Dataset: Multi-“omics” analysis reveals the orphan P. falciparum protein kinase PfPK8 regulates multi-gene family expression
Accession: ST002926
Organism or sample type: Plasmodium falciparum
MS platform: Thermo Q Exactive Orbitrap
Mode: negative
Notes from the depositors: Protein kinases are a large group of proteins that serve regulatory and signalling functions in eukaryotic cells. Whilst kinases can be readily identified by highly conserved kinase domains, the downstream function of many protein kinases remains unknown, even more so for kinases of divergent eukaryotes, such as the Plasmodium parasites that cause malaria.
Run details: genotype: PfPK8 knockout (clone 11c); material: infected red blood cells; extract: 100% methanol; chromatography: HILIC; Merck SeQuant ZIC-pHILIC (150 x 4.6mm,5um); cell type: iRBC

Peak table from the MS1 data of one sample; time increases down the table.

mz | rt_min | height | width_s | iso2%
258.073 | 15.23 | 4.8e4 | 13 | -
145.026 | 15.25 | 2.0e5 | 8 | -
241.089 | 15.25 | 1.8e5 | 14 | -
666.251 | 15.25 | 6.0e4 | 16 | -
831.233 | 15.25 | 5.6e4 | 7 | -
641.134 | 15.25 | 4.8e4 | 7 | -
260.089 | 15.26 | 2.3e5 | 15 | -
112.994 | 15.26 | 1.9e5 | 13 | -
276.084 | 15.26 | 1.2e5 | 14 | -
131.057 | 15.26 | 1.1e5 | 7 | -
357.141 | 15.26 | 1.0e5 | 11 | -
215.029 | 15.26 | 7.5e4 | 11 | -
96.960 | 15.26 | 7.2e4 | 9 | -
153.028 | 15.28 | 2.3e5 | 16 | -
459.102 | 15.28 | 1.2e5 | 9 | -
375.034 | 15.28 | 8.7e4 | 9 | -
171.026 | 15.28 | 6.8e4 | 15 | -
577.059 | 15.28 | 4.7e4 | 9 | -
251.065 | 15.29 | 1.8e5 | 16 | -
166.996 | 15.29 | 9.5e4 | 14 | -
713.205 | 15.29 | 6.2e4 | 10 | -
412.078 | 15.29 | 5.0e4 | 11 | -
383.048 | 15.29 | 4.8e4 | 9 | -
94.980 | 15.31 | 3.8e5 | 166 | -
346.056 | 15.31 | 1.1e5 | 13 | -
369.022 | 15.31 | 7.3e4 | 14 | -
294.180 | 15.31 | 5.3e4 | 19 | -
233.078 | 15.32 | 3.8e5 | 16 | -
515.328 | 15.32 | 2.0e5 | 13 | -
505.167 | 15.32 | 1.0e5 | 12 | -
102.056 | 15.34 | 1.7e5 | 14 | -
459.031 | 15.34 | 8.3e4 | 13 | -
369.251 | 15.34 | 6.1e4 | 19 | -
103.004 | 15.36 | 6.3e4 | 17 | -
270.157 | 15.36 | 5.6e4 | 17 | -
403.183 | 15.36 | 4.6e4 | 10 | -
487.306 | 15.38 | 3.9e5 | 11 | 38
740.497 | 15.38 | 3.3e5 | 15 | -
181.072 | 15.38 | 3.0e5 | 16 | -
713.474 | 15.38 | 1.6e5 | 10 | 54
